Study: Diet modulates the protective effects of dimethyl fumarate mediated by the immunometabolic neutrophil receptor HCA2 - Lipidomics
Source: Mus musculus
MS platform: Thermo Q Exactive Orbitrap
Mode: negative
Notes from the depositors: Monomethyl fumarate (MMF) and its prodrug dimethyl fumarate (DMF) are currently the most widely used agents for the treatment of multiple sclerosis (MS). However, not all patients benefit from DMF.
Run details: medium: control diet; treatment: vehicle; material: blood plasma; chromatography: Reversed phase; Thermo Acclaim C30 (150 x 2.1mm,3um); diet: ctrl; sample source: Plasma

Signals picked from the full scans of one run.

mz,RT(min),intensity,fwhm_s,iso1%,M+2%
789.6481,14.07,3.6e4,11,-,-
888.6006,14.07,3.5e4,14,-,-
742.5776,14.07,3.3e4,11,-,-
986.6525,14.11,4.7e4,16,54,-
970.5447,14.11,3.5e4,8,-,-
902.5563,14.11,3.2e4,8,-,-
862.6691,14.15,6.0e5,14,52,16
766.5791,14.15,3.1e5,14,49,13
930.6565,14.15,2.0e5,11,46,-
1021.6121,14.15,1.8e5,21,63,16
852.6373,14.15,1.7e5,11,50,50
1089.5992,14.15,1.4e5,23,53,13
1265.8147,14.15,1.1e5,11,75,34
1225.5768,14.15,7.0e4,21,58,-
1293.5649,14.15,6.4e4,19,44,-
834.5680,14.15,6.1e4,11,55,-
998.6454,14.15,5.9e4,11,51,-
1361.5497,14.15,4.2e4,20,78,-
753.5660,14.15,3.9e4,11,-,-
1011.5881,14.15,3.2e4,50,-,-
885.6380,14.17,4.2e5,23,51,14
757.6258,14.17,3.0e5,21,49,13
953.6239,14.17,2.4e5,21,52,23
662.6122,14.17,1.0e5,16,46,-
1157.5875,14.17,1.0e5,21,58,-
708.6184,14.17,8.5e4,9,47,-
892.4577,14.17,4.2e4,77,-,-
960.4453,14.17,3.6e4,77,-,-
914.6154,14.21,2.1e5,21,52,15
982.6029,14.21,1.5e5,19,43,-
880.5715,14.21,9.0e4,13,42,-
1118.5774,14.21,8.5e4,19,54,-
792.5930,14.21,5.8e4,11,-,-
1016.5478,14.21,5.0e4,12,-,-
948.5596,14.21,4.9e4,13,-,-
1178.7833,14.21,4.1e4,11,-,-
802.6419,14.21,3.8e4,11,-,-
1020.5595,14.21,3.7e4,12,-,-
844.6110,14.21,3.6e4,24,51,-
565.1276,14.21,3.5e4,41,-,-
938.5549,14.26,6.7e5,13,54,19
1006.5423,14.26,5.1e5,13,57,23
812.5847,14.26,4.7e5,13,50,-
1074.5294,14.26,3.5e5,13,60,23
869.6813,14.26,2.9e5,19,59,16
1142.5171,14.26,2.6e5,13,65,26
1210.5046,14.26,1.9e5,13,57,23
1278.4903,14.26,1.3e5,15,56,28
786.6053,14.26,1.2e5,24,52,-
1050.5905,14.26,1.0e5,21,58,-
860.5386,14.26,9.8e4,12,43,-
1346.4778,14.26,9.2e4,15,68,31
996.5137,14.26,7.4e4,13,-,-
887.5576,14.26,6.7e4,13,-,-
1414.4655,14.26,5.9e4,13,70,-
1064.4993,14.26,5.6e4,13,-,-
928.5273,14.26,5.3e4,12,-,-
1254.5506,14.26,5.0e4,21,77,-
1132.4863,14.26,4.6e4,13,-,-
1322.5403,14.26,4.5e4,19,68,-
1224.5155,14.26,4.4e4,12,-,-
809.6573,14.26,4.2e4,15,-,-
1550.4410,14.26,4.1e4,15,-,-
1159.5071,14.26,4.0e4,10,-,-
1292.5028,14.26,4.0e4,13,-,-
948.5100,14.26,3.9e4,9,-,-
1091.5175,14.26,3.9e4,12,-,-
1084.4848,14.26,3.7e4,9,-,-
899.6523,14.26,3.2e4,18,-,-
1200.4745,14.26,3.1e4,10,-,-
906.5880,14.29,3.1e5,13,58,15
884.6435,14.29,3.1e5,21,-,-
974.5754,14.29,1.9e5,13,57,18
1042.5636,14.29,1.4e5,13,62,24
1193.7932,14.29,8.0e4,13,69,-
937.6718,14.29,6.1e4,17,64,-
1482.4523,14.29,5.4e4,12,-,-
1246.5249,14.29,5.1e4,13,51,-
952.6319,14.29,4.9e4,22,-,-
1147.7862,14.29,4.3e4,11,-,-
1314.5135,14.29,4.0e4,11,-,-
1156.5323,14.29,3.8e4,12,-,-
1005.6574,14.29,3.7e4,19,63,-
1300.5728,14.29,3.6e4,13,-,-
840.6607,14.33,5.4e5,13,50,-
910.6583,14.33,3.0e5,20,-,-
794.6551,14.33,2.6e5,13,51,-
960.6356,14.33,2.0e5,20,58,-
875.6910,14.33,1.7e5,15,-,-
1028.6241,14.33,1.2e5,18,63,-
1110.5518,14.33,9.6e4,13,61,-
830.6337,14.33,9.3e4,11,-,-
1096.6118,14.33,9.2e4,20,62,-
908.6476,14.33,8.6e4,18,72,-
1178.5408,14.33,6.5e4,13,57,-
1232.5859,14.33,6.2e4,20,59,-
1164.5986,14.33,6.2e4,15,66,-
1186.5667,14.33,5.8e4,21,65,-
978.6466,14.33,5.5e4,18,-,-
1494.9092,14.33,4.6e4,19,85,54
943.6788,14.33,4.0e4,10,-,-
1368.5612,14.33,3.7e4,13,-,-
920.6756,14.33,3.6e4,22,-,-
1046.6345,14.33,3.6e4,15,-,-
976.6415,14.33,3.4e4,27,-,-
922.6577,14.33,3.4e4,10,-,-
940.6748,14.37,1.8e5,13,55,-
854.6746,14.37,5.3e4,13,-,-
1008.6626,14.37,5.2e4,10,-,-
1293.8073,14.37,4.8e4,10,63,-
916.7135,14.37,3.6e4,10,-,-
876.6284,14.37,3.3e4,8,-,-
826.6815,14.39,6.6e5,13,49,13
864.6157,14.39,2.0e5,19,57,-
1225.8194,14.39,1.6e5,13,69,33
889.6781,14.39,1.1e5,13,40,-
1179.8145,14.39,9.2e4,13,74,-
864.6581,14.39,8.3e4,17,41,-
944.6795,14.39,7.4e4,19,63,-
735.5042,14.39,5.5e4,82,-,-
810.6523,14.39,4.1e4,15,-,-
932.6027,14.39,3.9e4,18,64,-
497.1400,14.39,3.5e4,44,-,-
874.6022,14.39,3.2e4,8,-,-
675.3958,14.43,6.6e5,11,47,-
655.3384,14.43,2.5e5,12,40,64
734.4459,14.43,2.1e5,12,-,-
720.3939,14.43,1.6e5,9,-,-
774.5819,14.43,9.2e4,12,-,-
841.6159,14.43,7.5e4,21,-,-
807.6160,14.43,7.1e4,15,-,-
592.4607,14.43,5.1e4,12,-,-
510.8830,14.43,5.0e4,44,-,-
1138.5815,14.43,3.9e4,17,58,-
300.0058,14.43,3.7e4,89,-,-
848.5826,14.47,5.8e5,12,49,-
588.8999,14.47,3.9e5,17,13,-
520.9121,14.47,3.2e5,17,9,-
916.5708,14.47,2.8e5,12,56,-
984.5584,14.47,2.7e5,11,60,-
656.8880,14.47,2.6e5,17,-,-
742.5785,14.47,2.2e5,14,52,-
1052.5458,14.47,1.9e5,12,50,-
724.8756,14.47,1.9e5,17,-,-
602.9156,14.47,1.7e5,17,-,-
702.5470,14.47,1.3e5,14,48,-
452.9241,14.47,1.3e5,17,-,-
1120.5329,14.47,1.3e5,12,52,-
670.9040,14.47,1.2e5,15,-,-
792.8634,14.47,1.1e5,17,-,-
1188.5206,14.47,1.1e5,11,-,-
934.6195,14.47,1.1e5,17,45,-
534.9275,14.47,1.0e5,17,-,-
311.2025,14.47,1.0e5,15,-,-
738.8914,14.47,9.4e4,14,-,-
710.3644,14.47,9.1e4,11,-,-
311.1694,14.47,8.9e4,36,-,-
339.2008,14.47,8.0e4,94,-,-
1324.4927,14.47,7.8e4,11,-,-
316.9484,14.47,7.6e4,25,-,-
1256.5042,14.47,7.0e4,11,-,-
394.8916,14.47,6.1e4,23,-,-
578.8710,14.47,6.1e4,44,-,-
806.8790,14.47,6.0e4,14,-,-
344.9990,14.47,6.0e4,97,-,-
714.8474,14.47,5.8e4,18,-,-
384.9365,14.47,5.8e4,17,-,-
646.8593,14.47,5.5e4,25,-,-
860.8511,14.47,5.4e4,17,-,-
466.9396,14.47,5.0e4,17,-,-
874.8659,14.47,5.0e4,18,-,-
810.5677,14.47,4.7e4,11,-,-
700.9147,14.47,4.3e4,17,-,-
582.8828,14.47,4.2e4,19,-,-
564.9383,14.47,4.2e4,25,-,-
353.2012,14.47,3.6e4,18,-,-
928.8395,14.47,3.6e4,33,-,-
429.1520,14.47,3.4e4,89,-,-
782.8348,14.47,3.4e4,29,-,-
342.0005,14.47,3.3e4,82,-,-
928.5897,14.47,3.3e4,14,-,-
1274.5563,14.47,3.2e4,11,-,-
814.6444,14.51,5.5e5,15,53,-
792.6160,14.51,4.0e5,19,44,14
768.6388,14.51,2.9e5,15,52,-
754.5775,14.51,2.4e5,15,49,-
1183.6012,14.51,2.2e5,17,51,20
1251.5874,14.51,1.7e5,17,48,21
862.6349,14.51,1.4e5,23,37,-
1319.5746,14.51,1.4e5,17,53,-
1387.5634,14.51,1.1e5,17,48,-
882.6289,14.51,9.1e4,17,53,-
1455.5501,14.51,7.7e4,17,-,-
896.6397,14.51,5.6e4,12,73,-
732.5945,14.51,5.5e4,21,55,-
822.5667,14.51,4.9e4,15,-,-
860.6037,14.51,4.6e4,17,-,-
828.5768,14.51,4.0e4,19,-,-
1377.5339,14.51,3.4e4,15,-,-
783.6406,14.57,6.6e5,17,51,14
